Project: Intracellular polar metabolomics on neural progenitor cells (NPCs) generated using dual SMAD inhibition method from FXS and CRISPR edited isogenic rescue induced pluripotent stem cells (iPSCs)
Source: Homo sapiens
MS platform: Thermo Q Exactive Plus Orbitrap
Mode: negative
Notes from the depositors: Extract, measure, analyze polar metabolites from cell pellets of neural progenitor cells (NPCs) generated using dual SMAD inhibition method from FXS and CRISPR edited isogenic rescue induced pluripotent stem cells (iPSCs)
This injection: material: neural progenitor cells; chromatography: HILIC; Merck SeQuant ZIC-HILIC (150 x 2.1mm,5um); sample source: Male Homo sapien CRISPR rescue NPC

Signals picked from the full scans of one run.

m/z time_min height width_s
153.066 0.97 8.1e4 49
125.071 0.97 8.0e4 27
73.016 0.97 7.0e4 13
135.038 0.97 6.7e4 7
220.083 0.97 6.7e4 11
175.025 0.97 6.5e4 12
140.071 0.97 6.3e4 26
187.098 0.97 6.3e4 6
152.038 1.00 8.4e4 13
168.049 1.00 7.5e4 19
127.002 1.02 7.4e4 62
157.086 1.02 6.5e4 52
134.053 1.02 6.3e4 10
215.093 1.04 6.9e4 10
92.032 1.04 6.5e4 6
99.924 1.07 8.8e4 27
133.051 1.09 5.9e5 7
115.014 1.09 7.9e4 6
118.903 1.09 6.9e4 6
117.045 1.09 6.4e4 12
154.959 1.12 7.5e4 10
114.027 1.12 6.3e4 6
220.101 1.14 7.5e4 26
134.972 1.14 6.9e4 29
170.081 1.14 6.7e4 6
164.034 1.16 6.6e4 17
138.055 1.19 7.7e4 36
146.054 1.21 1.6e5 9
177.041 1.21 1.2e5 14
115.014 1.21 1.1e5 7
172.070 1.21 1.1e5 6
100.998 1.21 1.0e5 6
137.046 1.21 1.0e5 7
201.089 1.21 1.0e5 7
170.046 1.21 1.0e5 6
187.073 1.21 9.5e4 6
180.077 1.21 8.9e4 7
122.054 1.21 8.3e4 9
106.036 1.21 8.1e4 16
189.041 1.21 7.9e4 7
135.038 1.21 7.6e4 6
197.082 1.21 7.4e4 6
94.040 1.21 6.9e4 6
213.089 1.24 4.4e5 9
214.073 1.24 3.2e5 7
158.046 1.24 3.2e5 7
188.057 1.24 2.6e5 9
211.073 1.24 1.8e5 49
147.030 1.24 1.8e5 7
155.035 1.24 1.7e5 7
199.073 1.24 1.6e5 16
140.045 1.24 1.5e5 7
176.082 1.24 1.4e5 7
185.046 1.24 1.3e5 9
104.024 1.24 1.3e5 7
136.014 1.24 1.1e5 19
144.066 1.24 1.1e5 50
117.045 1.24 1.1e5 6
115.029 1.24 1.0e5 7
172.051 1.24 1.0e5 7
149.082 1.24 1.0e5 14
218.104 1.24 1.0e5 4
204.052 1.24 1.0e5 20
121.003 1.24 9.7e4 36
212.057 1.24 9.4e4 16
146.046 1.24 8.8e4 13
190.061 1.24 8.6e4 29
119.043 1.24 8.5e4 7
149.054 1.24 8.4e4 14
93.044 1.24 8.3e4 10
153.066 1.24 8.2e4 22
123.030 1.24 8.1e4 6
121.059 1.24 7.8e4 9
219.088 1.24 7.6e4 7
126.030 1.24 7.4e4 10
220.084 1.24 7.3e4 5
84.044 1.24 7.0e4 14
167.045 1.24 7.0e4 7
145.061 1.24 6.8e4 20
103.998 1.24 6.7e4 26
234.099 1.24 6.7e4 6
239.068 1.24 6.5e4 7
296.126 1.24 6.5e4 4
175.025 1.24 6.4e4 13
134.017 1.26 7.6e4 37
143.070 1.31 6.4e4 12
130.035 1.33 7.5e4 30
76.003 1.36 2.3e5 6
104.024 1.36 1.2e5 6
94.040 1.36 9.0e4 6
174.041 1.36 8.7e4 6
217.073 1.36 8.4e4 10
92.032 1.36 8.2e4 25
158.054 1.36 7.8e4 6
144.019 1.36 6.9e4 9
76.987 1.36 6.5e4 6
170.081 1.36 6.4e4 16
149.071 1.38 8.3e4 26
189.041 1.38 7.4e4 7
170.046 1.38 7.2e4 9
84.019 1.38 7.2e4 6
201.089 1.38 6.7e4 6
135.038 1.38 6.6e4 6
174.961 1.38 6.3e4 14
106.980 1.41 6.3e5 19
165.018 1.41 7.1e4 10
154.959 1.41 7.1e4 32
197.092 1.41 6.3e4 7
152.038 1.43 6.5e4 16
207.012 1.45 6.6e4 16
99.924 1.48 7.2e4 9
114.027 1.50 6.9e4 20
179.034 1.50 6.6e4 7
146.045 1.50 6.4e4 16
76.003 1.53 2.5e5 9
100.984 1.53 8.6e4 66
155.045 1.53 7.4e4 27
108.032 1.55 1.2e5 37
122.071 1.55 1.1e5 22
177.041 1.55 1.0e5 23
84.027 1.55 1.0e5 32
172.070 1.55 9.8e4 16
119.043 1.55 9.3e4 10
144.019 1.55 8.9e4 13
158.054 1.55 7.7e4 7
131.043 1.55 7.4e4 16
94.040 1.55 7.4e4 16
94.982 1.55 7.3e4 9
181.051 1.55 7.2e4 6
172.051 1.55 7.1e4 10
167.045 1.55 7.1e4 12
118.008 1.55 6.6e4 25
112.003 1.55 6.4e4 9
137.023 1.60 1.0e5 66
134.041 1.60 7.2e4 36
114.935 1.60 7.1e4 61
149.993 1.60 6.9e4 45
168.049 1.60 6.5e4 13
123.030 1.62 9.5e4 19
215.093 1.62 8.6e4 14
197.082 1.62 8.6e4 17
175.025 1.62 7.5e4 9
186.041 1.62 7.4e4 10
127.002 1.62 7.2e4 26
164.034 1.62 6.7e4 10
143.070 1.62 6.6e4 16
216.052 1.62 6.4e4 7
115.029 1.65 9.3e4 6
149.082 1.65 7.1e4 12
125.071 1.65 6.5e4 25
139.039 1.67 7.8e4 9
174.961 1.67 7.2e4 9
93.044 1.69 8.4e4 17
79.029 1.69 6.5e4 9
79.956 1.74 1.5e5 45
154.983 1.74 1.1e5 32
152.038 1.74 6.4e4 6
747.519 1.77 2.5e5 9
773.535 1.77 2.1e5 7
155.035 1.77 1.3e5 13
797.535 1.77 1.2e5 7
795.520 1.77 9.4e4 6
771.519 1.77 9.2e4 6
439.113 1.77 6.5e4 6
340.203 1.79 2.5e5 10
836.545 1.79 2.3e5 7
911.566 1.79 1.1e5 7
152.034 1.79 8.6e4 81
421.227 1.79 4.5e5 9
489.278 1.79 1.7e5 10
433.141 1.79 9.7e4 10
353.200 1.79 8.8e4 10
788.546 1.81 6.0e5 11
326.188 1.81 5.1e5 11
838.562 1.81 4.6e5 9
812.546 1.81 4.3e5 9
758.499 1.81 2.4e5 9
748.528 1.81 2.1e5 16
321.211 1.81 2.0e5 7
808.514 1.81 1.9e5 9
404.761 1.81 1.7e5 6
784.515 1.81 1.5e5 6
861.550 1.81 1.5e5 10
405.769 1.81 1.5e5 7
857.519 1.81 1.5e5 6
859.535 1.81 1.3e5 9
327.180 1.81 1.3e5 10
90.026 1.81 8.0e4 10
417.769 1.81 7.6e4 7
121.059 1.81 7.1e4 13
98.396 1.81 6.7e4 6
392.761 1.82 2.8e5 7
309.174 1.82 2.0e5 10
666.060 1.82 1.6e5 12
418.777 1.82 1.6e5 6
409.405 1.82 9.5e4 10
451.452 1.82 7.8e4 9
283.110 1.82 7.5e4 7
419.784 1.82 7.4e4 7
493.499 1.82 6.8e4 9
337.206 1.82 6.4e4 9
370.278 1.82 6.3e4 9
767.544 1.84 3.0e5 13
750.546 1.84 2.1e5 16
379.753 1.84 1.8e5 8
580.340 1.84 1.7e5 11
239.060 1.84 1.4e5 14
333.171 1.84 1.3e5 9
564.345 1.84 1.2e5 10
378.745 1.84 9.9e4 7
776.559 1.84 9.8e4 6
251.132 1.84 9.4e4 6
291.200 1.84 9.0e4 11
249.149 1.84 8.3e4 4
367.358 1.84 8.2e4 10
368.263 1.84 7.5e4 9
315.137 1.84 7.3e4 9
369.301 1.84 7.3e4 10
339.164 1.84 6.8e4 7
335.190 1.84 6.7e4 7
293.143 1.84 3.3e5 9
393.769 1.84 1.9e5 7
596.335 1.84 1.8e5 13
430.377 1.84 1.2e5 11
524.277 1.84 8.2e4 10
279.127 1.86 4.2e5 7
743.544 1.86 2.8e5 16
722.514 1.86 2.1e5 11
342.247 1.86 1.4e5 9
738.509 1.86 1.3e5 9
237.117 1.86 1.1e5 7
325.311 1.86 8.5e4 14
313.079 1.86 6.4e4 14
263.132 1.87 7.6e4 9
278.116 1.87 6.7e4 6
312.291 1.87 6.6e4 10
766.540 1.88 5.5e5 11
225.089 1.88 4.1e5 4
765.529 1.88 3.5e5 10
200.093 1.88 3.5e5 13
201.078 1.88 3.4e5 7
297.244 1.88 3.4e5 11
429.374 1.88 3.2e5 9
156.056 1.88 2.9e5 6
277.144 1.88 2.6e5 9
714.509 1.88 2.4e5 13
239.105 1.88 2.1e5 4
740.525 1.88 2.0e5 13
870.587 1.88 2.0e5 13
230.104 1.88 2.0e5 4
158.035 1.88 1.8e5 27
388.156 1.88 1.8e5 10
251.105 1.88 1.6e5 4
172.070 1.88 1.4e5 7
188.093 1.88 1.4e5 16
140.045 1.88 1.3e5 10
201.089 1.88 1.3e5 13
277.185 1.88 1.2e5 10
305.249 1.88 1.1e5 14
158.054 1.88 1.1e5 7
286.215 1.88 1.1e5 10
218.068 1.88 1.1e5 27
223.028 1.88 1.1e5 16
267.100 1.88 1.0e5 6
266.116 1.88 9.5e4 6
188.038 1.88 9.0e4 29
321.220 1.88 8.2e4 11
697.292 1.88 7.5e4 10
267.233 1.88 6.7e4 13
294.111 1.88 6.5e4 6
271.038 1.88 6.5e4 7
240.100 1.88 6.4e4 6
296.127 1.88 6.3e4 4
244.120 1.88 6.2e4 4
253.217 1.89 3.1e5 14
536.505 1.89 2.9e5 10
269.249 1.89 2.3e5 12
281.143 1.89 1.7e5 10
279.233 1.89 1.5e5 14
313.238 1.89 9.2e4 17
581.343 1.89 7.3e4 10
297.280 1.89 6.5e4 13
846.588 1.91 5.8e5 14
742.541 1.91 5.3e5 17
295.159 1.91 3.3e5 7
844.572 1.91 2.8e5 14
249.154 1.91 2.7e5 6
299.259 1.91 2.4e5 11
716.525 1.91 2.3e5 21
842.556 1.91 2.0e5 11
269.131 1.91 1.8e5 7
699.498 1.91 1.8e5 16
868.572 1.91 1.6e5 13
209.085 1.91 1.5e5 7
303.233 1.91 1.4e5 20
744.553 1.91 1.3e5 20
816.540 1.91 1.1e5 14
251.096 1.91 1.1e5 10
752.561 1.91 1.1e5 11
115.029 1.91 1.1e5 11
122.071 1.91 9.9e4 6
225.186 1.91 8.7e4 13
872.601 1.91 8.7e4 9
118.903 1.91 7.4e4 21
265.112 1.91 6.5e4 4
671.467 1.91 3.3e5 14
252.073 1.91 2.4e5 8
291.160 1.91 1.7e5 10
697.482 1.91 1.4e5 13
336.327 1.91 8.4e4 9
295.228 1.91 7.9e4 11
535.521 1.91 6.7e4 10
643.435 1.91 6.4e4 14
305.189 1.91 6.3e4 11
248.080 1.93 5.7e5 11
237.076 1.93 3.8e5 7
790.523 1.93 1.8e5 16
239.201 1.93 1.6e5 9
268.068 1.93 1.1e5 11
137.023 1.93 1.0e5 6
257.212 1.93 7.1e4 14
673.482 1.94 5.0e5 18
269.212 1.94 4.1e5 10
645.451 1.94 2.9e5 16
647.466 1.94 9.7e4 24
311.223 1.94 7.1e4 14
213.185 1.96 2.8e5 11
795.558 1.96 1.7e5 27
385.166 1.96 1.0e5 10
116.906 1.96 7.6e4 7
157.086 1.96 7.1e4 6
239.129 1.96 7.0e4 17
235.137 1.96 6.5e4 7
688.493 1.96 9.0e4 17
293.176 1.98 5.3e5 13
241.072 1.98 1.8e5 10
197.154 1.98 1.4e5 10
255.197 1.98 8.8e4 10
126.055 1.98 7.7e4 7
195.138 1.98 7.5e4 9
279.087 1.98 4.1e5 9
271.228 1.98 3.3e5 13
385.179 1.98 2.5e5 9
263.142 1.98 1.3e5 9
249.149 1.98 1.2e5 10
265.157 1.98 1.1e5 7
558.321 1.98 1.0e5 14
241.181 1.98 8.6e4 10
269.139 2.00 4.8e5 10
794.555 2.00 4.0e5 27
355.168 2.00 2.0e5 12
221.154 2.00 1.4e5 27
207.138 2.00 1.1e5 16
283.192 2.00 8.9e4 11
305.140 2.00 8.1e4 10
237.149 2.00 7.3e4 9
152.034 2.00 7.3e4 10
223.134 2.00 6.9e4 16
265.108 2.01 1.9e5 10
674.485 2.01 1.8e5 21
528.274 2.01 1.7e5 13
556.305 2.01 1.3e5 11
401.161 2.01 8.0e4 9
285.207 2.01 7.2e4 13
480.274 2.01 6.6e4 13
185.154 2.03 2.4e5 13
211.133 2.03 2.1e5 10
362.172 2.03 1.3e5 9
199.073 2.03 1.2e5 6
158.035 2.03 1.1e5 6
154.983 2.03 1.1e5 10
172.070 2.03 9.5e4 7
170.046 2.03 7.9e4 6
183.138 2.03 6.8e4 9
227.165 2.03 6.4e4 10
554.326 2.03 1.8e5 11
556.341 2.03 8.7e4 7
171.138 2.05 6.1e5 11
307.155 2.05 1.9e5 10
111.044 2.05 7.7e4 6
255.124 2.05 7.3e4 13
138.055 2.05 6.4e4 14
229.144 2.05 6.2e4 13
253.145 2.06 6.0e5 8
504.311 2.06 1.8e5 13
506.326 2.06 1.5e5 13
617.475 2.06 7.1e4 20
522.284 2.06 7.1e4 10
209.154 2.08 4.1e5 10
188.111 2.08 2.7e5 9
763.562 2.08 2.4e5 20
134.894 2.08 1.5e5 21
161.060 2.08 1.2e5 10
255.222 2.08 9.2e4 4
139.039 2.08 7.3e4 6
277.108 2.08 6.7e4 9
526.294 2.08 5.4e5 9
365.139 2.08 1.7e5 14
223.064 2.08 9.5e4 7
209.094 2.10 3.4e5 9
